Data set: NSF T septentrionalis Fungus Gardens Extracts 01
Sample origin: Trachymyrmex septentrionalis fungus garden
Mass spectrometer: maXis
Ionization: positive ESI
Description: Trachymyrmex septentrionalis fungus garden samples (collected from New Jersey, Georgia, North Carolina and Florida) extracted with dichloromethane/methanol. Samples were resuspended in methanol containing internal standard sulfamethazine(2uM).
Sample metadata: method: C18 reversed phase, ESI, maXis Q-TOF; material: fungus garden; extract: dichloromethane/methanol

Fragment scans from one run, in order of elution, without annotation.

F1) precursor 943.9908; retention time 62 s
idx,Peak m/z,RA [%]
1,289.125,8
2,364.971,6
3,426.887,10
4,478.215,3
5,509.815,3
6,583.373,7
7,586.622,7
8,634.925,6
9,648.106,4
10,673.860,7
11,683.457,7
12,691.324,7
13,691.571,5
14,696.925,5
15,697.345,6
16,761.025,5
17,821.919,4
18,903.042,3
19,923.006,5
20,929.247,6
21,943.997,100

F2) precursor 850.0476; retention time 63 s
idx,Peak m/z,RA [%]
1,236.956,5
2,287.102,6
3,434.772,5
4,442.856,5
5,496.960,4
6,505.245,6
7,520.224,5
8,535.869,5
9,553.900,4
10,570.897,5
11,642.002,5
12,656.967,5
13,672.463,5
14,675.980,10
15,689.190,6
16,710.689,5
17,775.209,6
18,807.865,5
19,808.003,100
20,809.011,14
21,810.023,6
22,810.887,4

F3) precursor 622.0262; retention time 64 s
idx,Peak m/z,RA [%]
1,225.998,6
2,233.039,6
3,237.258,8
4,297.065,5
5,308.811,5
6,331.959,6
7,337.099,7
8,349.961,5
9,374.003,5
10,387.168,5
11,418.933,8
12,424.920,7
13,455.992,5
14,478.968,5
15,517.162,4
16,540.003,13
17,541.027,6
18,545.963,5
19,565.235,5
20,599.821,10
21,617.995,5
22,622.026,100

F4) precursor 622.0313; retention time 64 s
idx,Peak m/z,RA [%]
1,230.964,7
2,263.091,8
3,265.879,7
4,267.937,8
5,283.065,7
6,289.942,9
7,291.983,11
8,303.155,10
9,329.002,7
10,331.232,7
11,352.860,12
12,370.926,8
13,373.054,8
14,378.984,9
15,396.953,8
16,419.850,10
17,438.056,11
18,488.906,9
19,514.873,8
20,539.994,11
21,558.000,7
22,622.039,100

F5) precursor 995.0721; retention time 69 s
idx,Peak m/z,RA [%]
1,206.093,6
2,474.845,8
3,480.071,6
4,598.799,5
5,638.784,5
6,651.909,8
7,658.813,6
8,688.905,5
9,691.430,8
10,710.788,5
11,717.986,8
12,720.800,5
13,723.527,11
14,740.843,10
15,779.230,5
16,792.863,5
17,822.035,4
18,829.938,5
19,854.062,6
20,922.012,100
21,922.996,8
22,923.049,10

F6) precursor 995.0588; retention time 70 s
idx,Peak m/z,RA [%]
1,223.108,9
2,247.092,6
3,276.047,8
4,307.199,5
5,311.145,8
6,428.143,6
7,503.964,6
8,656.011,7
9,658.866,7
10,663.907,7
11,678.335,5
12,680.914,6
13,700.932,7
14,770.052,6
15,786.007,9
16,874.001,9
17,902.781,8
18,922.011,100
19,923.028,27
20,923.087,6
21,924.029,10
22,952.517,7

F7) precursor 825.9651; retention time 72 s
idx,Peak m/z,RA [%]
1,370.844,12
2,405.070,12
3,407.283,8
4,431.454,15
5,435.034,14
6,465.907,10
7,471.954,11
8,487.039,11
9,491.477,21
10,496.889,11
11,513.082,10
12,581.923,10
13,587.868,14
14,593.119,10
15,601.244,14
16,652.019,14
17,674.096,9
18,693.959,10
19,775.702,13
20,815.607,11
21,822.003,21
22,825.964,100

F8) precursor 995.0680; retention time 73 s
idx,Peak m/z,RA [%]
1,334.131,12
2,530.836,10
3,537.874,11
4,601.012,10
5,624.802,8
6,624.945,11
7,636.921,12
8,684.824,8
9,698.044,9
10,698.872,10
11,703.512,14
12,749.003,8
13,751.864,7
14,754.564,11
15,790.993,8
16,810.989,14
17,816.658,10
18,831.101,15
19,922.007,100
20,923.007,16
21,924.020,18
22,992.271,9

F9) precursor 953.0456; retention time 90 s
idx,Peak m/z,RA [%]
1,258.809,17
2,263.097,21
3,309.161,9
4,507.993,13
5,512.754,10
6,526.040,17
7,599.988,10
8,617.825,13
9,666.667,10
10,669.955,11
11,671.299,17
12,672.402,13
13,685.999,15
14,701.117,13
15,743.886,14
16,817.700,9
17,882.075,15
18,894.944,9
19,916.827,9
20,922.019,100
21,922.328,17
22,924.029,11

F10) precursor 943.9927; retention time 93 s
idx,Peak m/z,RA [%]
1,176.070,7
2,190.047,10
3,310.172,9
4,353.183,8
5,420.162,7
6,450.416,7
7,480.480,10
8,531.163,9
9,588.237,5
10,590.950,5
11,614.430,7
12,622.759,6
13,626.214,6
14,671.445,6
15,720.840,5
16,720.963,10
17,861.080,6
18,912.140,5
19,915.763,7
20,918.903,8
21,921.766,5
22,943.998,100

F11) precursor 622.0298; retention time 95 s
idx,Peak m/z,RA [%]
1,227.124,7
2,235.064,10
3,264.099,7
4,292.918,7
5,365.022,6
6,371.141,6
7,387.931,4
8,413.221,7
9,413.988,4
10,414.969,5
11,440.983,4
12,465.049,6
13,469.897,6
14,492.975,7
15,502.439,9
16,540.007,26
17,549.052,5
18,551.113,5
19,558.031,6
20,570.814,4
21,610.006,4
22,622.029,100

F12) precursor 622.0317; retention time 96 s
idx,Peak m/z,RA [%]
1,282.873,8
2,337.105,8
3,352.030,9
4,378.037,10
5,395.163,10
6,402.070,10
7,413.997,11
8,432.048,12
9,433.068,11
10,436.982,14
11,441.084,8
12,443.988,8
13,444.694,9
14,455.978,10
15,468.075,10
16,500.059,10
17,506.197,7
18,531.003,8
19,540.009,14
20,541.051,9
21,559.019,10
22,622.033,100

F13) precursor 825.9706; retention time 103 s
idx,Peak m/z,RA [%]
1,267.053,9
2,267.084,11
3,313.019,13
4,325.158,12
5,394.913,13
6,410.993,8
7,452.918,8
8,508.973,8
9,529.895,6
10,530.918,10
11,535.764,6
12,540.966,12
13,582.014,12
14,583.765,6
15,591.765,8
16,601.954,7
17,677.970,6
18,697.026,7
19,785.991,8
20,806.014,10
21,823.032,8
22,825.968,100

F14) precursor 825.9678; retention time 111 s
idx,Peak m/z,RA [%]
1,267.065,12
2,313.135,11
3,374.931,10
4,386.758,10
5,387.176,19
6,431.754,15
7,434.993,12
8,484.589,10
9,508.017,9
10,525.621,28
11,533.233,9
12,533.456,9
13,546.878,9
14,551.973,11
15,563.905,9
16,571.180,13
17,579.012,9
18,600.872,13
19,604.979,9
20,630.999,10
21,695.994,13
22,825.962,100

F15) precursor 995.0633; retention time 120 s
idx,Peak m/z,RA [%]
1,211.131,17
2,212.139,5
3,434.058,8
4,467.951,6
5,584.835,8
6,602.742,4
7,621.533,4
8,706.731,5
9,720.025,8
10,835.798,8
11,915.777,5
12,922.013,100
13,922.144,6
14,923.008,29
15,925.030,5
16,932.589,5

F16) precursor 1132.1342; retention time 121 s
idx,Peak m/z,RA [%]
1,207.066,5
2,211.131,100
3,212.133,19
4,297.133,7
5,544.779,8
6,616.538,14
7,676.451,10
8,691.820,5
9,692.009,10
10,734.373,7
11,842.804,5
12,852.785,5
13,855.107,7
14,875.205,6
15,880.290,5
16,901.649,6
17,936.981,5
18,943.989,24
19,945.006,10
20,945.073,8
21,945.155,8
22,1047.907,5

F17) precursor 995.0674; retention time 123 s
idx,Peak m/z,RA [%]
1,472.088,9
2,575.943,8
3,576.829,7
4,583.103,5
5,598.230,6
6,611.910,10
7,659.939,9
8,685.795,8
9,690.855,9
10,700.905,7
11,703.475,9
12,705.109,6
13,732.844,5
14,732.885,7
15,744.726,7
16,766.910,7
17,773.990,10
18,899.197,7
19,922.013,100
20,923.031,14
21,925.015,6
22,928.281,5

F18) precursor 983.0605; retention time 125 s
idx,Peak m/z,RA [%]
1,211.130,7
2,379.913,7
3,408.963,10
4,443.069,6
5,447.060,4
6,452.913,5
7,518.977,6
8,544.075,7
9,626.974,5
10,639.973,4
11,674.736,8
12,808.014,4
13,817.992,5
14,922.004,100
15,923.005,13
16,924.014,8

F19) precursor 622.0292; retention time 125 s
idx,Peak m/z,RA [%]
1,265.105,9
2,269.132,6
3,292.060,7
4,319.185,6
5,332.046,8
6,335.186,6
7,368.013,7
8,369.014,9
9,392.877,7
10,411.141,9
11,415.977,10
12,441.059,5
13,445.987,5
14,450.033,8
15,456.001,5
16,468.943,6
17,477.988,10
18,497.989,8
19,519.919,7
20,540.004,15
21,619.290,7
22,622.030,100

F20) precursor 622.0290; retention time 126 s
idx,Peak m/z,RA [%]
1,246.922,8
2,290.877,9
3,295.115,7
4,320.957,7
5,334.944,7
6,349.134,10
7,349.956,12
8,353.957,8
9,393.977,7
10,397.059,12
11,409.487,8
12,455.988,10
13,462.937,11
14,475.991,7
15,504.920,6
16,513.239,9
17,540.006,28
18,540.057,8
19,564.097,6
20,606.162,8
21,620.087,7
22,622.029,100

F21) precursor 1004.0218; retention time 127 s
idx,Peak m/z,RA [%]
1,243.126,16
2,348.136,18
3,365.152,11
4,525.145,13
5,555.502,19
6,580.880,13
7,644.840,16
8,675.188,17
9,693.853,11
10,729.145,12
11,754.776,15
12,779.941,16
13,803.753,17
14,828.064,11
15,857.865,14
16,901.989,18
17,922.011,25
18,922.995,11
19,943.988,100
20,945.010,16
21,945.996,13
22,990.008,21

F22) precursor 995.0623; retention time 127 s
idx,Peak m/z,RA [%]
1,175.040,10
2,267.124,8
3,295.151,12
4,322.213,10
5,323.150,15
6,374.184,10
7,437.114,7
8,472.965,7
9,665.016,11
10,694.976,11
11,742.064,6
12,745.907,10
13,756.796,16
14,780.404,16
15,796.568,7
16,797.878,9
17,810.039,7
18,820.012,8
19,871.085,8
20,874.664,8
21,922.007,100
22,923.026,36

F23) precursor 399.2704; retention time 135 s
idx,Peak m/z,RA [%]
1,199.055,6
2,211.129,100
3,212.139,21
4,215.113,6
5,226.024,10
6,231.038,10
7,259.169,17
8,273.995,11
9,281.093,11
10,287.081,11
11,288.117,8
12,293.030,15
13,299.168,12
14,302.919,8
15,320.968,8
16,357.088,14
17,361.089,9
18,366.106,12
19,383.143,11

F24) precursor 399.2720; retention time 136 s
idx,Peak m/z,RA [%]
1,191.113,8
2,193.051,6
3,193.128,12
4,206.926,7
5,211.131,100
6,212.143,6
7,225.112,6
8,271.069,9
9,291.115,6
10,308.203,8

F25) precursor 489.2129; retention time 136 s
idx,Peak m/z,RA [%]
1,198.993,11
2,233.938,10
3,241.980,12
4,245.113,8
5,293.182,11
6,301.075,100
7,302.081,13
8,303.025,19
9,303.077,20
10,309.169,8
11,310.128,10
12,313.106,13
13,324.128,7
14,338.146,19
15,365.112,8
16,372.958,11
17,382.945,13
18,398.041,17
19,426.054,15
20,426.256,11
21,433.059,8
22,452.114,11

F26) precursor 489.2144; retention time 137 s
idx,Peak m/z,RA [%]
1,225.112,6
2,227.123,9
3,245.108,9
4,279.111,9
5,285.006,7
6,296.869,7
7,301.071,100
8,301.211,5
9,302.072,12
10,303.057,18
11,315.108,12
12,335.085,8
13,338.884,9
14,345.169,10
15,349.160,7
16,353.011,12
17,353.316,7
18,354.139,7
19,358.199,7
20,400.969,5
21,417.044,9
22,429.227,8

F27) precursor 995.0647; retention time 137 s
idx,Peak m/z,RA [%]
1,211.138,11
2,344.007,12
3,387.371,18
4,528.556,23
5,549.034,12
6,565.020,18
7,584.831,11
8,591.789,7
9,614.906,9
10,616.858,14
11,690.997,8
12,731.944,9
13,734.047,17
14,737.833,7
15,785.182,9
16,849.831,9
17,882.013,8
18,921.730,9
19,922.011,100
20,923.014,9
21,923.067,8
22,989.934,7

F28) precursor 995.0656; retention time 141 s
idx,Peak m/z,RA [%]
1,359.068,15
2,423.130,10
3,441.061,10
4,441.166,9
5,467.967,13
6,573.208,8
7,581.152,8
8,611.032,14
9,638.522,8
10,647.165,9
11,675.142,7
12,714.949,7
13,749.044,7
14,774.081,10
15,809.131,9
16,812.874,10
17,846.981,9
18,922.013,100
19,922.102,7
20,923.015,25
21,955.295,7
22,984.923,11

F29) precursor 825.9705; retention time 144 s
idx,Peak m/z,RA [%]
1,211.128,8
2,254.006,15
3,255.988,11
4,303.069,10
5,324.114,10
6,356.967,8
7,460.978,18
8,545.028,7
9,549.081,10
10,550.086,8
11,587.388,9
12,590.899,8
13,616.131,11
14,619.076,7
15,626.354,7
16,628.710,9
17,631.110,10
18,633.222,11
19,789.031,11
20,822.018,7
21,823.037,11
22,825.969,100

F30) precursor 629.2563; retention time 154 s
idx,Peak m/z,RA [%]
1,200.069,13
2,227.032,13
3,243.121,13
4,301.069,56
5,317.045,14
6,339.072,13
7,351.105,100
8,351.172,23
9,353.090,23
10,353.198,27
11,366.155,16
12,370.980,15
13,405.128,13
14,435.036,19
15,445.143,13
16,457.903,12
17,483.002,15
18,505.210,14
19,515.550,23
20,519.046,19
21,559.229,17
22,573.067,14

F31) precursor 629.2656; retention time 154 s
idx,Peak m/z,RA [%]
1,235.022,14
2,250.014,15
3,301.069,78
4,301.143,19
5,305.130,17
6,351.105,100
7,351.179,62
8,352.108,24
9,352.182,14
10,354.119,21
11,383.053,19
12,387.034,13
13,395.009,17
14,405.053,12
15,409.176,14
16,430.881,12
17,437.021,21
18,453.013,14
19,483.044,12
20,540.086,14
21,559.174,15
22,599.253,12

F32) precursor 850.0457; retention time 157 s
idx,Peak m/z,RA [%]
1,236.026,5
2,265.070,10
3,282.091,8
4,291.161,7
5,301.077,13
6,374.101,5
7,461.006,5
8,461.066,6
9,508.018,6
10,557.540,7
11,566.495,5
12,596.026,7
13,628.109,8
14,632.921,6
15,675.980,7
16,690.144,5
17,696.523,6
18,708.099,6
19,807.999,100
20,808.469,5
21,808.996,21
22,809.946,5

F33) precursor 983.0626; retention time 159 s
idx,Peak m/z,RA [%]
1,279.143,6
2,291.155,7
3,301.076,5
4,409.183,15
5,415.147,8
6,475.053,6
7,514.067,7
8,530.870,8
9,603.426,7
10,655.587,8
11,657.042,7
12,671.511,9
13,682.606,7
14,712.036,5
15,720.055,9
16,838.834,6
17,916.663,5
18,922.013,100
19,923.007,29
20,924.008,6
21,960.881,7
22,980.003,6

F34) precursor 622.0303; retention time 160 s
idx,Peak m/z,RA [%]
1,289.088,7
2,292.920,8
3,293.094,8
4,323.050,10
5,327.178,8
6,337.096,10
7,339.251,9
8,346.038,8
9,368.049,10
10,371.112,9
11,378.011,8
12,393.152,10
13,398.979,9
14,455.983,9
15,468.774,10
16,477.993,17
17,478.997,12
18,540.013,25
19,540.083,7
20,558.000,12
21,582.072,8
22,622.035,100

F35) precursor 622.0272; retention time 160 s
idx,Peak m/z,RA [%]
1,231.013,8
2,279.101,13
3,293.082,9
4,311.940,8
5,313.004,7
6,351.116,17
7,355.075,8
8,363.126,8
9,373.169,7
10,377.206,8
11,389.999,11
12,404.114,15
13,411.078,7
14,447.998,7
15,455.977,8
16,477.987,25
17,540.014,12
18,546.146,7
19,546.893,7
20,558.009,21
21,565.996,9
22,622.027,100

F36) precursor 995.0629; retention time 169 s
idx,Peak m/z,RA [%]
1,291.150,11
2,307.138,9
3,308.137,10
4,440.042,16
5,445.202,13
6,519.056,9
7,568.624,17
8,601.869,9
9,651.039,10
10,719.519,15
11,724.170,14
12,730.528,9
13,734.131,9
14,734.159,9
15,745.892,9
16,783.506,9
17,800.920,9
18,800.994,9
19,885.488,8
20,922.016,100
21,923.012,27
22,939.924,8

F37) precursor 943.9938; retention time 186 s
idx,Peak m/z,RA [%]
1,235.041,15
2,245.142,19
3,288.125,16
4,299.100,15
5,307.109,12
6,312.044,13
7,313.059,12
8,355.148,21
9,357.192,12
10,546.232,23
11,576.211,14
12,602.010,20
13,602.166,31
14,606.109,17
15,641.020,14
16,650.657,20
17,672.157,12
18,697.180,15
19,741.059,14
20,753.111,16
21,903.006,12
22,943.988,100

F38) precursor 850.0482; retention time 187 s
idx,Peak m/z,RA [%]
1,266.969,7
2,311.120,6
3,397.112,7
4,450.931,7
5,479.013,10
6,506.193,7
7,516.989,6
8,523.139,8
9,523.477,6
10,524.072,7
11,534.179,9
12,549.149,7
13,555.318,7
14,566.078,6
15,572.868,6
16,575.063,8
17,613.110,7
18,636.188,6
19,668.032,7
20,675.969,8
21,808.001,100
22,808.993,35

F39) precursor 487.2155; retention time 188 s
idx,Peak m/z,RA [%]
1,257.069,6
2,267.103,7
3,277.076,9
4,293.184,6
5,297.060,6
6,304.949,7
7,316.975,6
8,326.125,10
9,327.159,9
10,330.107,6
11,333.097,7
12,333.121,8
13,349.041,6
14,378.107,6
15,414.156,7
16,425.266,6
17,459.214,9
18,467.200,6
19,468.313,11
20,469.146,8
21,485.307,7
22,487.214,100

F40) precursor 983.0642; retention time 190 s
idx,Peak m/z,RA [%]
1,291.115,8
2,307.144,9
3,316.092,8
4,380.989,13
5,459.073,8
6,478.112,9
7,487.219,10
8,489.256,12
9,550.210,8
10,557.272,8
11,571.047,9
12,573.064,9
13,623.200,8
14,651.102,9
15,654.146,9
16,700.238,9
17,723.555,9
18,748.126,9
19,749.535,12
20,753.164,11
21,824.167,9
22,922.016,100

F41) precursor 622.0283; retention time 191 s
idx,Peak m/z,RA [%]
1,199.038,7
2,209.117,9
3,259.058,9
4,273.052,7
5,277.107,6
6,283.131,8
7,289.138,8
8,299.146,8
9,311.184,11
10,328.164,7
11,353.187,7
12,354.197,8
13,359.108,7
14,368.172,7
15,393.968,6
16,434.073,9
17,470.190,6
18,511.122,9
19,537.226,7
20,558.038,8
21,619.279,8
22,622.026,100

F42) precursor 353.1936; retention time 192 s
idx,Peak m/z,RA [%]
1,178.083,17
2,192.062,16
3,196.045,12
4,218.161,12
5,219.105,13
6,223.063,8
7,227.105,12
8,227.138,10
9,233.036,11
10,235.168,8
11,241.120,9
12,246.032,14
13,273.005,11
14,273.076,15
15,277.145,9
16,291.158,9
17,307.142,10
18,319.154,10
19,336.188,13
20,341.203,12
21,351.173,28
22,353.195,100

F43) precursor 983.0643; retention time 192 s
idx,Peak m/z,RA [%]
1,285.202,13
2,309.172,14
3,341.187,10
4,353.207,11
5,355.067,10
6,355.177,16
7,388.133,14
8,410.069,14
9,477.227,12
10,493.142,20
11,498.108,10
12,508.949,10
13,558.023,11
14,579.413,13
15,629.320,15
16,695.680,13
17,766.105,12
18,782.007,10
19,831.247,10
20,918.007,14
21,922.012,100
22,923.009,38

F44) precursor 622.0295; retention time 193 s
idx,Peak m/z,RA [%]
1,217.073,9
2,247.128,8
3,276.997,7
4,300.144,8
5,303.249,8
6,325.111,11
7,327.180,11
8,353.200,12
9,391.208,8
10,395.113,10
11,405.971,11
12,417.969,9
13,424.089,12
14,434.124,12
15,442.025,9
16,445.477,7
17,493.029,10
18,540.000,11
19,559.005,7
20,561.268,8
21,587.284,9
22,622.028,100

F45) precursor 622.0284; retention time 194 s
idx,Peak m/z,RA [%]
1,262.118,9
2,265.097,10
3,271.083,12
4,280.066,16
5,288.941,11
6,302.096,11
7,303.121,9
8,320.074,11
9,339.134,10
10,343.192,8
11,353.193,25
12,417.213,13
13,421.147,13
14,422.165,11
15,428.034,9
16,433.496,17
17,477.008,10
18,478.994,10
19,496.138,9
20,540.018,18
21,619.265,9
22,622.027,100

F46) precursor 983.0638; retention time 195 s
idx,Peak m/z,RA [%]
1,233.912,13
2,367.144,8
3,394.155,9
4,401.009,11
5,417.210,8
6,452.280,9
7,459.228,9
8,465.227,11
9,487.220,15
10,523.178,10
11,529.061,9
12,601.229,8
13,605.317,8
14,648.120,13
15,657.118,8
16,658.130,12
17,760.175,10
18,792.986,11
19,817.240,8
20,922.013,100
21,923.019,13
22,925.075,8

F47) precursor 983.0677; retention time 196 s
idx,Peak m/z,RA [%]
1,221.092,18
2,261.128,21
3,469.149,17
4,471.105,16
5,487.209,21
6,489.281,15
7,511.118,21
8,523.864,16
9,554.960,14
10,557.669,15
11,584.107,14
12,595.637,18
13,623.974,15
14,641.177,14
15,704.442,14
16,709.676,22
17,727.023,19
18,730.142,14
19,898.627,14
20,922.003,100
21,923.006,24
22,931.332,19

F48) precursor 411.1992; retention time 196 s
idx,Peak m/z,RA [%]
1,179.067,10
2,182.989,8
3,194.071,10
4,202.083,8
5,215.139,16
6,233.162,15
7,247.129,8
8,248.113,9
9,251.034,10
10,252.063,15
11,283.080,11
12,305.108,9
13,305.962,10
14,312.046,9
15,317.105,10
16,328.107,9
17,333.162,14
18,349.184,10
19,351.173,18
20,409.187,9
21,409.223,9
22,411.202,100

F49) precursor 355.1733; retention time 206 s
idx,Peak m/z,RA [%]
1,182.065,17
2,191.066,17
3,192.147,16
4,195.080,17
5,195.166,13
6,199.109,11
7,199.969,12
8,203.057,12
9,208.042,17
10,222.116,13
11,229.134,15
12,243.096,17
13,248.126,18
14,251.088,14
15,265.057,14
16,268.971,13
17,289.124,18
18,293.978,12
19,347.179,13
20,353.147,26
21,353.191,21
22,355.176,100

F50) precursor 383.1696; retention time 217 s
idx,Peak m/z,RA [%]
1,168.103,8
2,173.094,8
3,175.075,8
4,183.078,9
5,183.149,100
6,184.154,22
7,193.044,9
8,199.109,19
9,202.117,12
10,203.114,24
11,205.126,11
12,209.080,11
13,209.113,9
14,226.098,10
15,229.091,9
16,247.065,9
17,259.107,7
18,259.137,7
19,279.048,10
20,334.986,8
21,354.171,8
22,357.174,9

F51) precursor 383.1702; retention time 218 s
idx,Peak m/z,RA [%]
1,183.150,100
2,184.153,18
3,187.144,10
4,201.125,11
5,205.130,13
6,209.122,10
7,217.118,14
8,224.884,9
9,229.086,10
10,235.132,8
11,248.121,11
12,251.068,11
13,260.193,15
14,261.053,9
15,261.083,10
16,321.253,15
17,322.999,8
18,325.153,12
19,346.955,9
20,381.132,11
21,381.201,8
22,383.166,16

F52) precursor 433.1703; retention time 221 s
idx,Peak m/z,RA [%]
1,175.110,16
2,182.937,13
3,185.096,15
4,193.015,13
5,205.134,15
6,211.133,13
7,214.122,15
8,227.050,14
9,239.080,22
10,252.196,12
11,271.092,16
12,275.075,17
13,285.114,12
14,287.143,11
15,289.049,13
16,292.103,12
17,295.141,12
18,301.122,69
19,307.177,12
20,338.113,13
21,374.207,12
22,433.168,100

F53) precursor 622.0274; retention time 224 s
idx,Peak m/z,RA [%]
1,243.137,9
2,277.145,7
3,295.108,9
4,302.204,6
5,305.132,7
6,306.941,7
7,345.081,11
8,347.052,7
9,351.188,8
10,365.162,9
11,385.698,8
12,396.196,9
13,407.094,7
14,493.159,6
15,506.234,8
16,524.652,7
17,540.011,9
18,541.013,6
19,558.005,12
20,569.237,7
21,619.198,7
22,622.029,100

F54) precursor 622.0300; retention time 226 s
idx,Peak m/z,RA [%]
1,175.120,11
2,201.084,11
3,201.128,13
4,208.122,14
5,214.929,13
6,243.096,16
7,287.084,11
8,295.199,26
9,301.161,11
10,304.096,11
11,317.175,14
12,338.096,11
13,340.067,12
14,349.160,13
15,381.122,17
16,420.125,11
17,466.187,11
18,468.141,15
19,539.997,11
20,558.018,12
21,619.291,17
22,622.028,100

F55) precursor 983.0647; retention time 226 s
idx,Peak m/z,RA [%]
1,189.124,14
2,278.096,11
3,335.155,11
4,336.943,14
5,342.166,10
6,351.192,10
7,449.243,10
8,490.216,12
9,580.276,10
10,609.717,10
11,623.167,13
12,635.307,13
13,636.902,10
14,638.264,12
15,691.071,10
16,691.145,10
17,728.150,11
18,738.593,13
19,779.120,11
20,794.405,10
21,922.008,100
22,923.014,21

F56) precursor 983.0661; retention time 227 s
idx,Peak m/z,RA [%]
1,233.232,9
2,302.953,8
3,305.069,8
4,416.000,10
5,485.184,8
6,497.237,7
7,503.122,10
8,505.236,9
9,575.203,10
10,589.416,9
11,593.131,10
12,600.054,8
13,609.032,8
14,652.245,10
15,678.265,11
16,703.062,8
17,803.313,8
18,830.029,7
19,867.660,11
20,922.013,100
21,923.016,26
22,981.361,9

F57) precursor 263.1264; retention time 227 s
idx,Peak m/z,RA [%]
1,178.072,13
2,179.085,16
3,181.100,15
4,189.065,14
5,190.075,11
6,191.085,66
7,193.107,8
8,209.113,13
9,219.080,73
10,219.114,11
11,235.073,9
12,249.089,100

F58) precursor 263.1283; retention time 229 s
idx,Peak m/z,RA [%]
1,174.061,5
2,179.090,10
3,188.103,9
4,189.072,12
5,191.087,41
6,197.115,9
7,199.053,6
8,199.106,9
9,200.112,7
10,203.089,13
11,205.069,5
12,205.114,6
13,215.102,9
14,219.082,36
15,221.098,7
16,234.066,7
17,246.186,6
18,248.082,8
19,249.090,100
20,255.054,5

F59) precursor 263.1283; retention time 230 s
idx,Peak m/z,RA [%]
1,175.068,15
2,178.082,21
3,183.110,16
4,187.114,19
5,189.072,14
6,191.085,57
7,191.126,13
8,191.769,13
9,199.110,15
10,202.125,25
11,203.083,36
12,204.094,11
13,205.012,12
14,206.105,11
15,219.082,100
16,221.096,14
17,227.090,23
18,243.985,19
19,249.088,56
20,250.095,12

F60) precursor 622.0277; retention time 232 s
idx,Peak m/z,RA [%]
1,232.084,6
2,239.129,7
3,255.123,7
4,268.187,7
5,287.198,6
6,296.174,12
7,298.048,26
8,299.192,9
9,304.262,6
10,306.121,7
11,321.093,7
12,328.096,6
13,349.120,6
14,414.230,7
15,484.181,6
16,485.219,7
17,517.249,6
18,524.264,9
19,566.089,12
20,601.156,7
21,620.308,6
22,622.025,100

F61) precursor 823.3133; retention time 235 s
idx,Peak m/z,RA [%]
1,183.064,15
2,199.069,8
3,205.044,13
4,209.122,7
5,216.080,7
6,237.119,10
7,279.141,8
8,287.089,7
9,352.896,12
10,413.164,22
11,434.773,8
12,441.154,20
13,444.933,8
14,451.014,9
15,495.049,7
16,501.172,100
17,501.222,7
18,502.177,28
19,543.675,9
20,549.652,7
21,585.732,8
22,653.095,7

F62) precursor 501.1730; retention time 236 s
idx,Peak m/z,RA [%]
1,178.097,17
2,183.063,26
3,189.089,18
4,193.087,100
5,194.097,33
6,213.988,16
7,216.079,37
8,218.039,19
9,219.064,20
10,227.093,17
11,230.138,20
12,248.038,17
13,281.157,19
14,290.115,18
15,299.032,18
16,349.132,19
17,350.166,20
18,361.163,18
19,434.712,23
20,457.292,28
21,484.431,19
22,501.166,21

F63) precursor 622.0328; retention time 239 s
idx,Peak m/z,RA [%]
1,176.077,20
2,186.134,16
3,189.094,16
4,248.011,12
5,253.077,13
6,255.174,12
7,295.195,14
8,301.138,21
9,309.104,20
10,330.998,14
11,338.145,13
12,405.143,18
13,415.124,15
14,428.177,14
15,437.125,18
16,443.303,21
17,504.566,16
18,534.241,14
19,552.958,20
20,586.129,14
21,620.339,14
22,622.030,100
